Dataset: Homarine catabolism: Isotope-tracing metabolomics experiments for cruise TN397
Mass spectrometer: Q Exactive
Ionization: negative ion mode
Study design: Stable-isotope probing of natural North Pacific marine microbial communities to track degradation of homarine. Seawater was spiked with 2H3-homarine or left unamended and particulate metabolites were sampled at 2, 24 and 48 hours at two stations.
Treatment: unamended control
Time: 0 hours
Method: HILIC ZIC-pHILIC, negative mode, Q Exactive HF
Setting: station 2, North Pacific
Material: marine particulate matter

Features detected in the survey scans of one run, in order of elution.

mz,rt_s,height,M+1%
179.0568,967,1.1e5,-
162.0778,967,1.1e5,-
199.0733,967,1.1e5,-
185.0827,967,1.1e5,-
183.0670,967,1.0e5,-
117.0447,967,1.0e5,-
84.0443,967,1.0e5,-
119.0353,967,1.0e5,-
159.0304,967,9.2e4,-
176.0823,967,8.9e4,-
185.0462,967,8.2e4,-
167.0568,967,8.0e4,-
229.0842,967,7.6e4,-
187.0733,967,7.0e4,-
172.0509,967,7.0e4,-
112.0505,967,6.9e4,-
168.0771,967,6.9e4,-
241.0844,967,5.8e4,-
218.1045,967,5.3e4,-
124.0383,967,5.2e4,-
109.0032,967,5.0e4,-
217.0727,967,5.0e4,-
85.0396,968,8.5e4,-
200.0574,968,8.4e4,-
93.0276,968,7.6e4,-
147.0555,968,6.9e4,-
239.1052,968,6.4e4,-
151.0697,968,5.9e4,-
156.0406,968,5.0e4,-
218.0680,968,5.0e4,-
136.0143,968,4.8e4,-
228.0697,969,5.1e4,-
176.9319,970,4.3e4,-
108.0192,971,4.3e5,-
118.0036,971,5.6e4,-
93.0002,971,4.7e4,-
95.9790,971,1.6e5,-
93.0447,971,9.0e4,-
232.0838,971,4.9e4,-
150.9586,971,4.5e4,-
92.0130,971,4.3e4,-
89.0133,972,3.0e5,-
108.0386,972,1.4e5,-
64.0054,972,4.8e4,-
182.0466,972,4.6e4,-
215.0936,973,5.7e4,-
61.0361,974,1.2e5,-
205.1594,974,5.0e4,-
61.0271,975,9.7e4,-
115.0057,975,7.0e4,-
136.8907,975,4.4e4,-
158.0545,980,4.5e4,-
121.0509,981,5.4e5,-
80.9157,981,1.4e5,-
168.0407,981,4.7e4,-
108.0322,981,4.5e4,-
114.9330,982,5.2e4,-
124.0588,982,4.6e4,-
76.9902,984,1.6e5,-
214.0787,984,7.6e4,-
188.0936,984,6.4e4,-
237.0892,984,5.2e4,-
187.0733,984,4.9e4,-
102.0185,984,4.9e4,-
171.1383,984,4.7e4,-
190.0618,984,4.3e4,-
92.0259,985,4.9e4,-
139.0615,988,4.6e4,-
178.0727,989,6.5e4,-
213.0886,989,5.8e4,-
164.0570,989,5.3e4,-
168.0771,989,5.0e4,-
168.0408,989,5.0e4,-
220.0837,989,4.7e4,-
164.9386,989,4.6e4,-
127.0139,994,5.4e4,-
61.0175,995,3.2e5,-
107.0368,995,1.0e5,-
99.9246,995,4.6e4,-
108.0322,995,4.6e4,-
125.0710,996,6.4e4,-
93.0002,996,6.3e4,-
117.0910,996,5.1e4,-
211.0735,997,6.5e4,-
241.0845,997,5.8e4,-
255.1000,998,4.7e4,-
213.0891,999,6.7e4,-
132.0387,999,5.2e4,-
239.1052,999,5.1e4,-
158.0545,1000,6.0e4,-
141.0660,1000,5.5e4,-
203.0570,1000,5.1e4,-
155.0454,1000,4.7e4,-
187.0814,1000,4.3e4,-
207.0883,1002,5.7e4,-
152.0822,1002,4.4e4,-
232.0839,1002,4.4e4,-
112.0029,1002,4.4e4,-
114.0549,1003,5.6e4,-
188.9539,1003,5.5e4,-
134.0544,1003,4.6e4,-
144.0558,1004,2.1e5,-
169.0512,1004,9.6e4,-
132.0386,1004,5.3e4,-
61.0040,1007,1.2e5,-
82.0480,1008,4.4e4,-
108.0556,1010,1.5e5,-
213.0735,1010,8.8e4,-
99.0076,1010,4.8e4,-
122.0349,1011,5.5e5,-
162.0301,1011,5.8e4,-
255.1001,1011,4.7e4,-
153.0298,1011,4.4e4,-
157.0113,1012,5.6e4,-
61.0174,1013,4.6e5,-
167.0568,1013,6.4e4,-
207.0884,1013,5.0e4,-
119.0478,1013,4.9e4,-
103.0290,1013,4.8e4,-
93.0003,1013,4.4e4,-
168.0407,1013,5.0e4,-
219.0882,1013,4.3e4,-
61.0056,1014,6.8e4,-
182.0465,1015,5.5e4,-
230.1047,1016,5.3e4,-
122.0713,1017,5.9e4,-
61.0368,1018,6.3e4,-
153.0661,1019,4.5e4,-
192.9720,1019,4.5e4,-
130.0401,1021,5.4e5,9
118.0400,1021,5.1e5,-
149.0541,1021,7.0e4,-
92.0259,1021,5.7e4,-
117.0910,1021,5.0e4,-
190.0617,1021,4.8e4,-
68.0242,1022,5.4e4,-
164.9387,1022,5.3e4,-
96.0317,1022,5.0e4,-
114.9330,1023,5.8e4,-
94.9632,1023,4.8e4,-
61.0269,1024,8.0e4,-
153.0297,1024,5.0e4,-
134.8937,1025,1.7e5,-
194.9054,1025,1.2e5,-
136.8906,1025,6.6e4,-
146.0463,1025,5.3e4,-
112.0505,1025,5.0e4,-
237.1241,1025,4.8e4,-
137.0710,1025,4.7e4,-
109.0508,1025,4.6e4,-
133.0510,1026,4.9e5,-
174.0666,1026,1.3e5,-
118.9258,1026,4.4e4,-
117.9276,1027,1.3e5,-
99.9246,1027,5.8e4,-
272.9244,1027,5.1e4,-
149.0824,1027,4.9e4,-
93.0003,1028,5.2e4,-
61.0359,1030,1.2e5,-
237.1244,1031,4.6e4,-
209.0087,1032,2.1e5,-
157.0113,1032,5.8e4,-
141.0296,1033,6.9e4,-
118.0036,1033,4.7e4,-
61.0016,1034,2.3e5,-
117.0195,1034,1.4e5,-
156.0559,1034,1.0e5,-
180.0772,1034,7.6e4,-
147.0555,1034,7.2e4,-
199.0734,1034,6.9e4,-
239.1052,1034,6.0e4,-
218.0680,1034,5.7e4,-
237.0891,1034,5.1e4,-
219.0884,1034,5.1e4,-
165.0186,1035,9.3e4,-
61.0270,1035,8.9e4,-
102.0185,1035,5.2e4,-
199.0621,1036,6.4e4,-
112.0029,1036,5.6e4,-
160.0702,1036,5.5e4,-
151.0697,1036,5.2e4,-
99.0552,1036,5.2e4,-
230.1047,1036,5.1e4,-
226.0734,1036,4.7e4,-
185.0461,1036,4.6e4,-
203.0935,1037,1.0e5,-
213.0890,1037,7.4e4,-
229.0842,1037,5.8e4,-
123.0302,1037,5.6e4,-
242.1048,1037,5.1e4,-
107.0433,1038,4.9e5,-
114.0186,1038,1.9e5,-
112.0505,1038,7.4e4,-
167.0567,1038,5.4e4,-
182.0565,1038,5.0e4,-
137.0540,1039,5.8e4,-
207.0883,1039,5.0e4,-
108.0273,1039,4.8e4,-
203.0570,1039,4.6e4,-
134.8937,1042,2.5e5,-
136.8907,1042,1.0e5,-
162.0301,1042,5.8e4,-
201.0889,1042,5.0e4,-
117.9276,1043,1.2e5,-
100.9981,1043,4.3e4,-
86.0236,1044,5.2e5,-
96.0444,1044,5.3e4,-
100.0029,1045,8.7e4,-
164.0570,1045,6.4e4,-
114.9329,1045,5.3e4,-
66.0165,1045,4.9e4,-
119.0353,1045,4.3e4,-
230.1047,1046,4.6e4,-
194.9054,1047,1.2e5,-
93.0002,1047,5.4e4,-
241.0844,1048,5.2e4,-
153.0662,1048,5.2e4,-
141.0660,1049,4.5e4,-
210.0591,1053,1.7e5,-
211.9120,1053,4.9e4,-
61.0006,1054,5.2e5,-
157.0113,1055,8.5e4,-
171.1383,1055,5.9e4,-
93.0195,1056,6.8e4,-
174.0415,1056,4.9e4,-
237.0891,1056,4.7e4,-
124.0587,1056,4.5e4,-
66.0085,1057,5.5e5,-
130.0400,1057,5.2e5,-
90.0086,1057,4.6e5,-
107.0240,1057,4.5e5,-
93.0083,1057,3.7e5,-
96.0556,1057,2.1e5,-
84.0192,1057,1.9e5,-
92.0494,1057,1.8e5,-
135.0667,1057,1.3e5,-
165.0408,1057,5.8e4,-
80.0242,1057,5.6e4,-
227.0576,1057,5.5e4,-
126.0186,1057,5.4e4,-
96.0192,1058,8.9e4,-
219.0883,1058,4.4e4,-
112.9362,1059,3.2e5,-
214.0805,1059,1.1e5,-
138.0299,1061,1.5e5,-
122.0237,1061,5.0e4,-
243.0999,1061,4.9e4,-
199.1701,1062,4.9e4,-
155.0354,1063,7.1e4,-
196.0624,1063,6.5e4,-
85.0031,1063,6.0e4,-
241.0843,1063,5.5e4,-
99.0552,1063,5.3e4,-
61.0016,1064,3.1e5,-
137.0540,1065,9.3e4,-
158.0352,1065,6.3e4,-
230.1047,1065,5.6e4,-
112.0505,1065,4.8e4,-
61.0268,1067,1.0e5,-
123.0383,1067,6.4e4,-
80.0106,1067,4.8e4,-
61.0363,1068,9.9e4,-
140.9647,1069,1.6e5,-
117.0197,1070,1.1e5,-
172.0510,1070,7.0e4,-
146.0463,1070,5.1e4,-
125.0711,1070,4.6e4,-
178.0726,1070,4.6e4,-
107.0240,1071,4.6e5,-
189.0777,1071,2.0e5,-
202.0731,1071,1.3e5,-
61.0044,1071,8.7e4,-
161.0825,1071,8.7e4,-
162.0301,1071,5.8e4,-
123.0302,1071,5.2e4,-
170.0464,1071,5.0e4,-
149.0541,1071,5.0e4,-
131.0434,1071,4.9e4,-
61.0090,1071,4.3e4,-
191.0933,1072,7.7e4,-
176.0572,1072,5.4e4,-
272.9243,1072,5.4e4,-
238.9486,1072,5.2e4,-
177.0410,1072,4.9e4,-
144.9747,1072,4.8e4,-
207.0884,1072,4.3e4,-
119.0353,1073,6.0e4,-
76.9868,1074,5.2e5,-
148.0620,1075,5.0e4,-
99.0553,1075,4.6e4,-
122.0349,1076,5.6e5,-
214.0813,1076,8.8e4,-
96.0556,1077,1.9e5,-
164.0571,1077,4.9e4,-
243.0998,1077,4.8e4,-
83.0320,1077,4.6e4,-
61.0054,1078,4.6e4,-
61.0015,1079,2.6e5,-
149.9618,1079,5.5e4,-
116.9275,1080,3.2e5,-
192.9720,1080,5.2e4,-
141.0660,1081,4.7e4,-
256.9465,1081,4.4e4,-
190.9182,1082,4.3e4,-
141.0296,1086,6.1e4,-
61.0362,1088,8.5e4,-
61.0174,1089,4.6e5,-
61.0272,1089,9.3e4,-
211.9121,1089,4.7e4,-
88.0393,1089,4.5e4,-
138.0663,1090,2.3e5,-
185.0825,1090,1.1e5,-
149.0348,1090,5.8e4,-
137.0540,1090,5.1e4,-
150.9586,1090,5.1e4,-
99.0553,1090,4.8e4,-
199.0734,1090,4.5e4,-
97.0032,1090,4.3e4,-
131.0434,1090,4.3e4,-
176.0459,1091,5.9e4,-
168.0771,1092,5.5e4,-
141.0660,1092,5.1e4,-
167.0569,1092,4.3e4,-
61.0015,1093,1.4e5,-
134.8937,1097,4.5e4,-
171.1383,1100,5.2e4,-
155.0454,1102,4.4e4,-
199.1700,1104,5.5e4,-
61.0041,1106,7.6e4,-
97.0032,1108,5.7e4,-
176.0823,1108,5.4e4,-
122.0349,1109,5.5e5,-
164.0458,1109,1.1e5,-
146.0544,1109,6.4e4,-
146.0462,1109,4.8e4,-
123.0302,1109,4.6e4,-
280.9057,1110,4.8e4,-
180.0772,1111,5.5e4,-
149.9619,1111,5.2e4,-
122.0714,1111,5.0e4,-
108.0444,1111,4.3e4,-
61.0045,1112,9.1e4,-
191.9751,1112,5.0e4,-
194.9055,1112,4.3e4,-
214.9334,1113,4.8e4,-
93.0083,1115,3.2e5,-
187.0620,1115,1.8e5,-
120.0193,1115,1.3e5,-
198.0781,1115,1.3e5,-
117.0198,1115,1.2e5,-
190.0730,1115,1.1e5,-
160.0621,1115,9.6e4,-
176.0460,1115,7.4e4,-
159.0303,1115,6.8e4,-
225.0891,1115,6.5e4,-
230.1046,1115,5.7e4,-
148.0620,1115,5.6e4,-
232.0839,1115,4.8e4,-
147.0555,1115,4.4e4,-
167.0567,1115,4.3e4,-
108.0192,1116,3.3e5,-
177.0776,1116,2.0e5,-
76.9868,1118,4.8e5,-
140.0456,1118,1.3e5,-
138.0300,1118,1.1e5,-
101.0345,1118,9.5e4,-
119.0353,1118,5.4e4,-
117.9277,1118,5.0e4,-
133.0510,1119,4.6e5,-
61.0015,1119,3.0e5,-
189.0777,1119,2.6e5,-
146.0351,1119,1.5e5,-
173.0826,1119,1.5e5,-
166.0615,1119,1.3e5,-
117.0199,1119,9.5e4,-
200.0938,1119,7.5e4,-
115.0291,1119,7.5e4,-
158.0351,1119,7.4e4,-
169.0512,1119,6.7e4,-
117.0448,1119,6.3e4,-
143.0354,1119,5.8e4,-
96.0444,1119,5.8e4,-
241.0847,1119,5.3e4,-
136.9391,1119,5.0e4,-
164.0652,1119,4.7e4,-
199.0736,1119,4.4e4,-
109.0508,1119,4.4e4,-
61.0174,1120,3.5e5,-
184.0623,1121,9.2e4,-
84.0443,1121,4.4e4,-
68.0242,1121,4.3e4,-
172.9573,1123,5.0e4,-
137.0540,1124,6.0e4,-
114.0550,1124,4.6e4,-
116.9275,1126,3.1e5,-
61.0011,1129,3.3e5,-
260.8613,1129,5.1e4,-
158.9246,1130,4.8e5,-
78.9579,1130,1.4e5,-
138.9313,1130,1.1e5,-
